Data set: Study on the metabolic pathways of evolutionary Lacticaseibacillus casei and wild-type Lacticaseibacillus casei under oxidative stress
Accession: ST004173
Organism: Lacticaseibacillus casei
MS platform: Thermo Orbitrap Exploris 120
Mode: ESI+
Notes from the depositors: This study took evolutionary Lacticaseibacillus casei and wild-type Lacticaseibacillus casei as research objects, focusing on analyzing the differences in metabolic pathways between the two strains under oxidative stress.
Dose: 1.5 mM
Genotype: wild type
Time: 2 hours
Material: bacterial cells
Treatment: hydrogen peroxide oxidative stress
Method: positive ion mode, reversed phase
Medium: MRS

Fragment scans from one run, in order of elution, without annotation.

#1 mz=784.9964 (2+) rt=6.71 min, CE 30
Very strong (over 70%)	184.0732 309.2787
Strong (30 to 70%)	1243.6892 1244.6898 786.5114
Medium (10 to 30%)	1287.7238 310.2823 1288.7261 481.2622 437.2357

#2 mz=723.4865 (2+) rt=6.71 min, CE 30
Very strong (over 70%)	551.3287 607.3917
Strong (30 to 70%)	495.2658
Medium (10 to 30%)	663.4531 309.2791 552.3300 313.2736
Weak (up to 10%)	306.2787 608.3953 496.2706

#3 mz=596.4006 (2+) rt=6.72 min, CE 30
Very strong (over 70%)	307.2632 204.1019
Strong (30 to 70%)	133.0859 596.4086
Medium (10 to 30%)	177.1120 323.1517 155.0702 308.2664 512.3137 578.5887

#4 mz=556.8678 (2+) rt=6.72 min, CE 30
Very strong (over 70%)	311.2945 785.4141
Medium (10 to 30%)	829.4405 786.4173 312.2977 133.0861 919.5928 1095.7009 875.5720
Weak (up to 10%)	963.6214

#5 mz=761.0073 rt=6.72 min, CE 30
Very strong (over 70%)	184.0732
Weak (up to 10%)	309.2786 89.0597 133.0859 86.0963 185.0766 87.0440

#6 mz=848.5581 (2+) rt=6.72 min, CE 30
Very strong (over 70%)	309.2787
Medium (10 to 30%)	848.5560 310.2823 177.1121
Weak (up to 10%)	667.6443 186.0580 184.0729 239.1481 668.6456 282.2798

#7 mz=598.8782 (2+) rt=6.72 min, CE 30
Very strong (over 70%)	311.2945 873.4658
Strong (30 to 70%)	133.0860 307.2632
Medium (10 to 30%)	874.4681 917.4906 312.2972 263.2362 177.1121 1003.6132

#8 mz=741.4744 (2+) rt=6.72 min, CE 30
Very strong (over 70%)	741.4814
Medium (10 to 30%)	309.2787 306.2795 1155.6362
Weak (up to 10%)	307.2832 1156.6360 1199.6653 310.2824 1200.6641 481.2632

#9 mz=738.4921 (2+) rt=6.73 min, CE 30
Very strong (over 70%)	309.2788
Medium (10 to 30%)	433.2322 310.2821 177.1120
Weak (up to 10%)	305.2469 306.2483 307.2567 457.2339 243.1223 195.1230

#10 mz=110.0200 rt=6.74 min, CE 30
Very strong (over 70%)	110.0199
Strong (30 to 70%)	77.9987 87.0040 88.0042
Medium (10 to 30%)	78.9989 89.0082 42.0338
Weak (up to 10%)	68.9934 90.0084 98.0136

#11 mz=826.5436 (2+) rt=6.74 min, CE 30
Very strong (over 70%)	309.2787
Medium (10 to 30%)	310.2824 177.1120
Weak (up to 10%)	184.0734 305.2469 306.2504 155.0699 175.0969 239.1484 264.2679

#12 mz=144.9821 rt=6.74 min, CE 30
Very strong (over 70%)	121.9661 144.9821
Strong (30 to 70%)	103.9556
Medium (10 to 30%)	131.9617
Weak (up to 10%)	62.9290

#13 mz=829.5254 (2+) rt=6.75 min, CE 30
Very strong (over 70%)	829.5359
Strong (30 to 70%)	309.2788
Medium (10 to 30%)	1331.7418 1332.7454
Weak (up to 10%)	310.2820 1375.7845 481.2625 1376.7919 1333.7522 525.2869

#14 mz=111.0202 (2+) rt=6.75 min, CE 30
Very strong (over 70%)	90.5069
Strong (30 to 70%)	111.0202 99.5122 78.9990
Medium (10 to 30%)	88.0042 83.9968 115.9641
Weak (up to 10%)	138.9801 91.5046 131.5335

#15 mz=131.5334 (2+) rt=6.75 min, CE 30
Very strong (over 70%)	111.0201
Strong (30 to 70%)	90.5069 99.5122 86.0964
Medium (10 to 30%)	131.5334 78.9989 112.0178 88.0042
Weak (up to 10%)	111.5218 91.5046

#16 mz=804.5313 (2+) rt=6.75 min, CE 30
Very strong (over 70%)	309.2787
Medium (10 to 30%)	804.5295 310.2823 623.6172
Weak (up to 10%)	177.1120 184.0731 624.6177 283.1759 155.0710 239.1485

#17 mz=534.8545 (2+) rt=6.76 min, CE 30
Very strong (over 70%)	311.2943 741.3879
Strong (30 to 70%)	785.4138
Medium (10 to 30%)	742.3901 1051.6730 312.2978 875.5720 919.5972 786.4155 1047.6434

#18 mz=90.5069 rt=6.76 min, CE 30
Very strong (over 70%)	44.0495
Weak (up to 10%)	72.0805 59.9414 86.9194

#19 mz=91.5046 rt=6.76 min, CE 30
Very strong (over 70%)	83.2483 68.0395 43.5369

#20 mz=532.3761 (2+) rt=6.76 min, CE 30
Very strong (over 70%)	311.2945
Medium (10 to 30%)	133.0859 741.3872 312.2979 785.4161
Weak (up to 10%)	307.2631 177.1122 155.0708 1047.6416 111.0441

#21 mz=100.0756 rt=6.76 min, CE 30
Very strong (over 70%)	100.0756
Weak (up to 10%)	59.0604

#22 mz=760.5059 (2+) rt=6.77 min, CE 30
Very strong (over 70%)	184.0732
Medium (10 to 30%)	309.2785
Weak (up to 10%)	313.2732

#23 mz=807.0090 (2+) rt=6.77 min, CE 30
Very strong (over 70%)	309.2787
Strong (30 to 70%)	1287.7152
Medium (10 to 30%)	1288.7192 1331.7559 310.2821 184.0733 1332.7621 481.2634
Weak (up to 10%)	437.2356 1419.8802

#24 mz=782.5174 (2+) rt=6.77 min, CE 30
Very strong (over 70%)	309.2787
Medium (10 to 30%)	184.0734 310.2819 177.1120
Weak (up to 10%)	264.2689 306.2495 305.2465 599.4958 155.0704 195.1227

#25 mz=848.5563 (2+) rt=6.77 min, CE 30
Very strong (over 70%)	309.2788
Strong (30 to 70%)	848.5480
Medium (10 to 30%)	310.2817 667.6429
Weak (up to 10%)	177.1120 186.0580 184.0735 282.2804 668.6504 666.6365

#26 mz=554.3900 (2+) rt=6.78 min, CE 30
Very strong (over 70%)	311.2944
Strong (30 to 70%)	785.4130 133.0860
Medium (10 to 30%)	829.4407 307.2632 312.2974
Weak (up to 10%)	177.1120 1091.6680 915.5649 155.0701

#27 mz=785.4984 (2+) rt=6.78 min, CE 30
Very strong (over 70%)	785.4969 184.0733 309.2787
Strong (30 to 70%)	1243.6901 1244.6891
Medium (10 to 30%)	1287.7219 310.2818 1288.7300
Weak (up to 10%)	1245.7003 481.2639

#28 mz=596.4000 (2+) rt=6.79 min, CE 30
Very strong (over 70%)	307.2632 204.1018
Strong (30 to 70%)	133.0860 596.4080
Medium (10 to 30%)	323.1528 155.0701 177.1124 308.2661
Weak (up to 10%)	578.5930 512.3153

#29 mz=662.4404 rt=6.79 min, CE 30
Very strong (over 70%)	495.2653
Strong (30 to 70%)	551.3282
Medium (10 to 30%)	439.2030
Weak (up to 10%)	607.3912 89.0597 307.2630 383.1410 133.0859

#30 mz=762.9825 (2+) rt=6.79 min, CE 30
Very strong (over 70%)	184.0733
Strong (30 to 70%)	309.2789 1199.6632
Medium (10 to 30%)	551.3287 185.0768 1200.6628 457.2330 1243.6926 607.3928 495.2656

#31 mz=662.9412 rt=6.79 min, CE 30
Very strong (over 70%)	495.2654
Strong (30 to 70%)	551.3282
Medium (10 to 30%)	439.2029
Weak (up to 10%)	607.3908 383.1406

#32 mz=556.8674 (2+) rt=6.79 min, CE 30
Very strong (over 70%)	311.2943 785.4140
Strong (30 to 70%)	789.4421 133.0858
Medium (10 to 30%)	829.4381 786.4162 1091.6699 307.2633 312.2976 919.5949

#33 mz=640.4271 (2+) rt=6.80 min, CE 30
Very strong (over 70%)	307.2631
Strong (30 to 70%)	133.0859
Medium (10 to 30%)	622.6111 177.1120 308.2665 282.2791
Weak (up to 10%)	155.0705 300.2896 264.2697 245.2257

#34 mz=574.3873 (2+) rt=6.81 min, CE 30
Very strong (over 70%)	307.2632
Strong (30 to 70%)	133.0860
Medium (10 to 30%)	308.2668 292.3001 177.1123 155.0698
Weak (up to 10%)	121.1014 264.2680 123.1168 131.0705

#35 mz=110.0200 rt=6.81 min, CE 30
Very strong (over 70%)	110.0199 77.9987
Strong (30 to 70%)	87.0040 88.0042
Medium (10 to 30%)	78.9989 89.0082 42.0338 68.9934
Weak (up to 10%)	90.0081 98.0136

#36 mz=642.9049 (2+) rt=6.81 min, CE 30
Very strong (over 70%)	961.5186
Strong (30 to 70%)	307.2631 962.5219
Medium (10 to 30%)	1005.5445 1047.6448 1091.6674 308.2661 1003.6193
Weak (up to 10%)	829.4304 1006.5428

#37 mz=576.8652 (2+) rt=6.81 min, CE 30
Very strong (over 70%)	307.2629 829.4395
Strong (30 to 70%)	133.0860 873.4651 334.2408 352.2512
Medium (10 to 30%)	830.4417 311.2937 177.1120 308.2666

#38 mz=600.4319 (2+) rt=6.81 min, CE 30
Very strong (over 70%)	311.2945
Strong (30 to 70%)	600.4239 133.0860
Medium (10 to 30%)	877.4985 312.2979 177.1120
Weak (up to 10%)	307.2636 585.4160 875.4584 921.5241

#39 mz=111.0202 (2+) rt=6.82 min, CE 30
Very strong (over 70%)	90.5069
Strong (30 to 70%)	111.0202 99.5122 78.9990
Medium (10 to 30%)	88.0042 83.9967 115.9641 91.5047
Weak (up to 10%)	91.0089 69.9936

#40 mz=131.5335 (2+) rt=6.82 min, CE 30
Very strong (over 70%)	111.0201 90.5069
Strong (30 to 70%)	99.5122 86.0964
Medium (10 to 30%)	88.0042 78.9989 131.5334 112.0178
Weak (up to 10%)	91.5046 111.5219

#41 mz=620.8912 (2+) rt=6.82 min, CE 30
Very strong (over 70%)	917.4920
Strong (30 to 70%)	307.2631 961.5195 918.4962
Medium (10 to 30%)	133.0859 1047.6456 1003.6156 308.2664 959.5879
Weak (up to 10%)	962.5198

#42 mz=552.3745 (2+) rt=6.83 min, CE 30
Very strong (over 70%)	496.2695
Strong (30 to 70%)	307.2632 440.2067 133.0860
Medium (10 to 30%)	439.2035 495.2669 384.1451
Weak (up to 10%)	177.1121 155.0704 383.1406

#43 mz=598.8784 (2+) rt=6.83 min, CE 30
Very strong (over 70%)	873.4661
Strong (30 to 70%)	307.2633 917.4926 874.4686 133.0877
Medium (10 to 30%)	1003.6187 959.5913 918.4964 308.2664
Weak (up to 10%)	1047.6466

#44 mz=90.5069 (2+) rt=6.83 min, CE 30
Very strong (over 70%)	44.0495
Weak (up to 10%)	72.0809 85.0097 77.2457 78.2218

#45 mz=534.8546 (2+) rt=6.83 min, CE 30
Very strong (over 70%)	745.4186 311.2946 741.3881
Strong (30 to 70%)	789.4449 307.2633 1047.6432 1051.6727
Medium (10 to 30%)	785.4142 746.4243 875.5687

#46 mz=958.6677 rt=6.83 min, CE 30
Very strong (over 70%)	311.2945
Weak (up to 10%)	133.0859 312.2981 155.0704 111.0441

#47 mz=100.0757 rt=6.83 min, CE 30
Very strong (over 70%)	100.0756
Weak (up to 10%)	59.0604

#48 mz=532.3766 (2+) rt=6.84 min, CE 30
Very strong (over 70%)	307.2634 133.0860 741.3872 311.2946
Strong (30 to 70%)	785.4144
Medium (10 to 30%)	177.1121 1047.6417 123.1170 308.2679 915.5630

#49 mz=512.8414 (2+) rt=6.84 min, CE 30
Very strong (over 70%)	311.2944 697.3611
Strong (30 to 70%)	741.3873 1007.6500 1003.6190 701.3908
Medium (10 to 30%)	745.4165 133.0861 698.3646 307.2633

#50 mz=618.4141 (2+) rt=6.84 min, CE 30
Very strong (over 70%)	307.2632 133.0860
Strong (30 to 70%)	308.2662 601.4352
Medium (10 to 30%)	177.1123 604.4689 155.0706
Weak (up to 10%)	309.2763 527.4816 545.4948

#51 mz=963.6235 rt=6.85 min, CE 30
Very strong (over 70%)	963.6217
Weak (up to 10%)	107.0715 107.0614

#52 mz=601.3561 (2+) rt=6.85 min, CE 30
Very strong (over 70%)	601.3549
Medium (10 to 30%)	311.2944
Weak (up to 10%)	877.4974 133.0860 1179.7217 307.2629 135.1168 312.2976 263.2368 1180.7305

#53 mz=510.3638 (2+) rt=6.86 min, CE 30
Very strong (over 70%)	133.0860 311.2946 307.2632
Strong (30 to 70%)	697.3618 741.3878 177.1124
Medium (10 to 30%)	1003.6169 109.1013 123.1169 312.2985

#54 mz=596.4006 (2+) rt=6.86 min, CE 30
Very strong (over 70%)	307.2631
Strong (30 to 70%)	133.0860
Medium (10 to 30%)	204.1017 308.2654 177.1119 155.0704
Weak (up to 10%)	131.0703 245.2258 289.2535 323.1515

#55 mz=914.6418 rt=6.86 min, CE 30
Very strong (over 70%)	311.2945
Weak (up to 10%)	133.0860 99.0440 155.0704 111.0441 312.2980 307.2632

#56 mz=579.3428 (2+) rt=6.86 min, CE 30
Very strong (over 70%)	579.3423
Medium (10 to 30%)	311.2943 133.0860 833.4712
Weak (up to 10%)	312.2977 1135.6985 307.2630 834.4753 877.4919 1136.7003

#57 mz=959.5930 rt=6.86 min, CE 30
Very strong (over 70%)	959.5909
Strong (30 to 70%)	311.2943
Medium (10 to 30%)	312.2978
Weak (up to 10%)	133.0859 307.2632 155.0702 111.0441 308.2663

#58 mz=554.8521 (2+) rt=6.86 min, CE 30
Very strong (over 70%)	785.4131
Strong (30 to 70%)	829.4404 307.2631 786.4175
Medium (10 to 30%)	830.4429 133.0861 1091.6680 915.5610 308.2661 871.5363

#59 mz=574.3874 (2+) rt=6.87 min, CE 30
Very strong (over 70%)	829.4399
Strong (30 to 70%)	307.2633 873.4658
Medium (10 to 30%)	133.0862 959.5938 830.4438 915.5635 1135.6942 1003.6185
Weak (up to 10%)	308.2659

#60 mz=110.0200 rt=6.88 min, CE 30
Very strong (over 70%)	110.0200
Strong (30 to 70%)	77.9988 87.0040
Medium (10 to 30%)	88.0043 78.9990 42.0339 89.0083
Weak (up to 10%)	68.9935 90.0083 98.0138

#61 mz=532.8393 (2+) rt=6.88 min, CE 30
Very strong (over 70%)	741.3874 785.4142 307.2631
Strong (30 to 70%)	133.0860 1047.6465
Medium (10 to 30%)	742.3911 786.4168 871.5375 1048.6469 308.2671

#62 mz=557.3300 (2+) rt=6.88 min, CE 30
Very strong (over 70%)	557.3295
Medium (10 to 30%)	311.2943 1091.6694 789.4444 133.0860 312.2977
Weak (up to 10%)	307.2629 1092.6707 833.4696 790.4475

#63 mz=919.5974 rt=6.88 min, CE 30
Very strong (over 70%)	919.5947
Weak (up to 10%)	920.0734 919.1084 919.9767 918.5716

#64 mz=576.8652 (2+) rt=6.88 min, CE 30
Very strong (over 70%)	829.4395
Strong (30 to 70%)	307.2632 873.4658
Medium (10 to 30%)	830.4449 133.0861 874.4676 959.5956 915.5643 334.2401 1135.7019

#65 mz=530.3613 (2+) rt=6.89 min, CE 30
Very strong (over 70%)	307.2632
Strong (30 to 70%)	133.0860
Medium (10 to 30%)	308.2664 177.1123 155.0700 111.0442 123.1170
Weak (up to 10%)	245.2263 131.0706 121.1012

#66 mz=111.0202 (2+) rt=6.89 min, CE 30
Very strong (over 70%)	90.5070
Strong (30 to 70%)	111.0202 99.5122 78.9990
Medium (10 to 30%)	88.0043 83.9968 115.9641
Weak (up to 10%)	91.5047 138.9801 69.9936

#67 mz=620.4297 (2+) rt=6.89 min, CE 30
Very strong (over 70%)	307.2631 133.0859
Medium (10 to 30%)	177.1121 308.2674
Weak (up to 10%)	917.4935 602.4594 131.0707 264.2690 135.1162 289.2523

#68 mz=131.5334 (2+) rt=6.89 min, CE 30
Very strong (over 70%)	111.0202 90.5069
Strong (30 to 70%)	99.5122
Medium (10 to 30%)	86.0964 112.0179 131.5335 78.9990 88.0043 91.5047
Weak (up to 10%)	111.5219

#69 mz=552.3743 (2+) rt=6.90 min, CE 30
Very strong (over 70%)	307.2632
Strong (30 to 70%)	133.0860 496.2696
Medium (10 to 30%)	440.2074 177.1120 308.2665 155.0702
Weak (up to 10%)	123.1171 131.0705 121.1015

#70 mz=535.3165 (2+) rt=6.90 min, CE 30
Very strong (over 70%)	535.3161
Medium (10 to 30%)	1047.6442 745.4201 789.4446 307.2635 1048.6465 311.2939
Weak (up to 10%)	133.0861 746.4221 312.2988

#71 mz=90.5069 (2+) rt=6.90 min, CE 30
Very strong (over 70%)	44.0495
Weak (up to 10%)	152.7464 157.9218 58.9022 52.2041 77.3084 58.0517

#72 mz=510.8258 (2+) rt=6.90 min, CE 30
Very strong (over 70%)	697.3615 741.3881
Strong (30 to 70%)	307.2632 1003.6176 133.0859
Medium (10 to 30%)	742.3922 698.3635 109.1012 1004.6230 827.5131

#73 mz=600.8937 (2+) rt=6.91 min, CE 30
Very strong (over 70%)	877.4973
Strong (30 to 70%)	307.2630 878.4982 921.5234
Medium (10 to 30%)	133.0861 585.4176 922.5258 135.1165 1007.6443 963.6237

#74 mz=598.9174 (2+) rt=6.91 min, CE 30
Very strong (over 70%)	307.2631 133.0860
Medium (10 to 30%)	177.1120 308.2669 873.4644
Weak (up to 10%)	263.2366 137.1320 245.2265 135.1169 161.1320

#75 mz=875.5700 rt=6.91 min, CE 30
Very strong (over 70%)	875.5692
Weak (up to 10%)	876.0189 875.1213 875.2118

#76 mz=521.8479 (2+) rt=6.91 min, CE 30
Very strong (over 70%)	307.2631 133.0859
Strong (30 to 70%)	109.1011
Medium (10 to 30%)	123.1168 155.0700 111.0441 177.1121 308.2668 245.2256 121.1012

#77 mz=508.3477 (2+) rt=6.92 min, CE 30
Very strong (over 70%)	307.2631
Strong (30 to 70%)	133.0860
Medium (10 to 30%)	109.1013 308.2671 177.1116 155.0705 111.0441 123.1170 245.2257 121.1012

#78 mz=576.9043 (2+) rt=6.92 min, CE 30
Very strong (over 70%)	307.2632 133.0860
Medium (10 to 30%)	177.1122 829.4393 308.2670 352.2509 334.2416 123.1171
Weak (up to 10%)	265.0450 121.1010

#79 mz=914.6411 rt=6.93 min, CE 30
Very strong (over 70%)	311.2943
Medium (10 to 30%)	307.2630 133.0859
Weak (up to 10%)	99.0441 109.1011 155.0701 111.0440 177.1120 312.2977 289.2530

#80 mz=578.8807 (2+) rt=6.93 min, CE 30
Very strong (over 70%)	833.4711
Strong (30 to 70%)	307.2632 834.4744 877.4966
Medium (10 to 30%)	878.5016 133.0861 963.6209
Weak (up to 10%)	701.3943 919.5930 1007.6470

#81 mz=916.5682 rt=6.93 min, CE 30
Very strong (over 70%)	916.5677
Weak (up to 10%)	311.2945 312.2979 307.2632 133.0859 308.2662 313.3011

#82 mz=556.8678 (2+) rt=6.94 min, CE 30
Very strong (over 70%)	789.4457
Strong (30 to 70%)	833.4713 307.2632 311.2946 790.4494
Medium (10 to 30%)	133.0861 834.4753 1095.7023
Weak (up to 10%)	919.5976 177.1121

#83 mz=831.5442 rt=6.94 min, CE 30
Very strong (over 70%)	831.5428
Weak (up to 10%)	184.0731 650.6430 651.6473

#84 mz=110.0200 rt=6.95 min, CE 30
Very strong (over 70%)	110.0200 77.9988
Strong (30 to 70%)	87.0040
Medium (10 to 30%)	88.0043 78.9990 89.0083 42.0338 68.9934 90.0083
Weak (up to 10%)	82.9966

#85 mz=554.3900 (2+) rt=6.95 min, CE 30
Very strong (over 70%)	307.2632 133.0860
Strong (30 to 70%)	177.1122
Medium (10 to 30%)	308.2670 123.1168
Weak (up to 10%)	121.1015 131.0704 245.2274 134.0897 785.4078

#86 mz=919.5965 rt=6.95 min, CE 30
Very strong (over 70%)	919.5941
Weak (up to 10%)	918.5734 920.0737 919.1085 919.9766

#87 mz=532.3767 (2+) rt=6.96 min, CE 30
Very strong (over 70%)	307.2632 133.0860
Medium (10 to 30%)	177.1121 308.2662 741.3888
Weak (up to 10%)	245.2267 123.1171 131.0707 785.4155 121.1013

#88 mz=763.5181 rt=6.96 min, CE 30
Very strong (over 70%)	101.0709
Medium (10 to 30%)	184.0733
Weak (up to 10%)	552.3315 496.2702 185.0765 309.2781 89.0597 495.2670

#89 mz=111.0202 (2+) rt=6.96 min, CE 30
Very strong (over 70%)	90.5070
Strong (30 to 70%)	111.0202 99.5123 78.9990
Medium (10 to 30%)	88.0043 83.9968 115.9641
Weak (up to 10%)	138.9801 91.5047 91.0088

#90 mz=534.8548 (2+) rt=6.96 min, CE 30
Very strong (over 70%)	745.4199 311.2946
Strong (30 to 70%)	789.4456 307.2631 133.0860
Medium (10 to 30%)	746.4211 1051.6752 790.4487 312.2977 875.5646

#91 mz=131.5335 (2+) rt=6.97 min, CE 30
Very strong (over 70%)	111.0202 90.5069
Strong (30 to 70%)	99.5122 86.0964
Medium (10 to 30%)	112.0179 88.0042 78.9990 91.5047 131.5335
Weak (up to 10%)	111.5219

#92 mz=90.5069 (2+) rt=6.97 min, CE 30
Very strong (over 70%)	44.0495
Weak (up to 10%)	107.4140 150.8448 57.2239

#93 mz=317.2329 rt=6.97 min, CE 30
Very strong (over 70%)	165.0398 149.0449 181.0347
Strong (30 to 70%)	190.0715 221.1024 57.0699 205.1074 199.0453 206.0663 237.0974

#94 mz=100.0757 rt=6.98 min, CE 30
Very strong (over 70%)	100.0757
Weak (up to 10%)	59.0604

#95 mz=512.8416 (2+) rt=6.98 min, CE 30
Very strong (over 70%)	701.3928 745.4189
Strong (30 to 70%)	311.2946 307.2630 133.0860 1007.6507
Medium (10 to 30%)	702.3959 746.4225 1008.6511 109.1012

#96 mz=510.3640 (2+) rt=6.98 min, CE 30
Very strong (over 70%)	133.0860 307.2633
Strong (30 to 70%)	177.1122
Medium (10 to 30%)	109.1012 308.2672 123.1170
Weak (up to 10%)	263.2369 121.1011 245.2266 131.0704

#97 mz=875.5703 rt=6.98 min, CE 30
Very strong (over 70%)	875.5687
Weak (up to 10%)	874.5559 876.0191 875.1216 875.2120

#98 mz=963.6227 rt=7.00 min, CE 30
Very strong (over 70%)	963.6214
Weak (up to 10%)	311.2943 107.0717 312.2979 133.0858 107.0614

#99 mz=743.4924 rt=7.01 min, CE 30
Very strong (over 70%)	743.4910
Weak (up to 10%)	184.0733 306.2798 329.2466 308.2949 307.2824

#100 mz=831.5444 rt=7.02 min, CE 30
Very strong (over 70%)	831.5425
Weak (up to 10%)	184.0732 650.6453

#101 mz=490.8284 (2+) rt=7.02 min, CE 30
Very strong (over 70%)	701.3929 657.3670
Strong (30 to 70%)	963.6235
Medium (10 to 30%)	702.3961 307.2633 964.6258 658.3703 109.1011
Weak (up to 10%)	123.1169 133.0861

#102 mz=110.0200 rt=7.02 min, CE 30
Very strong (over 70%)	110.0200 77.9988
Strong (30 to 70%)	87.0041
Medium (10 to 30%)	88.0043 78.9990 42.0339 89.0083 68.9934
Weak (up to 10%)	90.0083 82.9966

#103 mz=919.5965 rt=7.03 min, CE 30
Very strong (over 70%)	919.5948
Weak (up to 10%)	311.2942 312.2972

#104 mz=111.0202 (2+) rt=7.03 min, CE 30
Very strong (over 70%)	90.5070
Strong (30 to 70%)	111.0202 99.5122 78.9990
Medium (10 to 30%)	88.0043 83.9968 115.9641
Weak (up to 10%)	91.5046 138.9800 69.9937

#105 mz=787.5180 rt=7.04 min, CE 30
Very strong (over 70%)	787.5169
Medium (10 to 30%)	184.0732
Weak (up to 10%)	124.0869 185.0769 86.0964 125.0711

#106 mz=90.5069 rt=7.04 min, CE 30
Very strong (over 70%)	44.0495
Weak (up to 10%)	40.5511 56.3260 51.7576 56.2787

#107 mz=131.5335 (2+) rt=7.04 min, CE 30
Very strong (over 70%)	111.0201 90.5069
Strong (30 to 70%)	99.5122 86.0964
Medium (10 to 30%)	131.5334 112.0178 88.0042 78.9990
Weak (up to 10%)	111.5218 91.5046

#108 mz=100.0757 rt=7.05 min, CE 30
Very strong (over 70%)	100.0757
Weak (up to 10%)	59.0604

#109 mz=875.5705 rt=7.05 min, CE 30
Very strong (over 70%)	875.5690
Weak (up to 10%)	876.0170 875.1223 875.2122

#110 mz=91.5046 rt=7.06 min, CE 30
Very strong (over 70%)	45.0529 71.9243 80.0591

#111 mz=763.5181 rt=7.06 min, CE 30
Very strong (over 70%)	101.0709
Medium (10 to 30%)	184.0733
Weak (up to 10%)	552.3321 185.0768 496.2688 495.2664 551.3264

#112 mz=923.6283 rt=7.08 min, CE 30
Very strong (over 70%)	923.6262
Weak (up to 10%)	924.1089 923.1371 924.0090

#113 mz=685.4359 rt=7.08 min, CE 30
Very strong (over 70%)	685.4349
Weak (up to 10%)	282.2791

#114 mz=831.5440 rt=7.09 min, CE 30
Very strong (over 70%)	831.5428
Weak (up to 10%)	831.8676 831.1248 831.9554

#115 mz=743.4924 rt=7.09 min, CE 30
Very strong (over 70%)	743.4910
Weak (up to 10%)	184.0732 308.2949

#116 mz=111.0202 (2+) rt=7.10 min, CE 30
Very strong (over 70%)	90.5070
Strong (30 to 70%)	111.0202 99.5122 78.9990
Medium (10 to 30%)	88.0042 83.9968 115.9639
Weak (up to 10%)	91.5047 138.9800 131.5336

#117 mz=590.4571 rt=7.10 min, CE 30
Very strong (over 70%)	590.4631
Medium (10 to 30%)	308.1280
Weak (up to 10%)	295.1201 575.4326 294.1125 574.4255 188.1069 420.2530 392.2217 378.2067

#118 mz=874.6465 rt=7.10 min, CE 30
Very strong (over 70%)	311.2944
Medium (10 to 30%)	133.0859
Weak (up to 10%)	312.2980
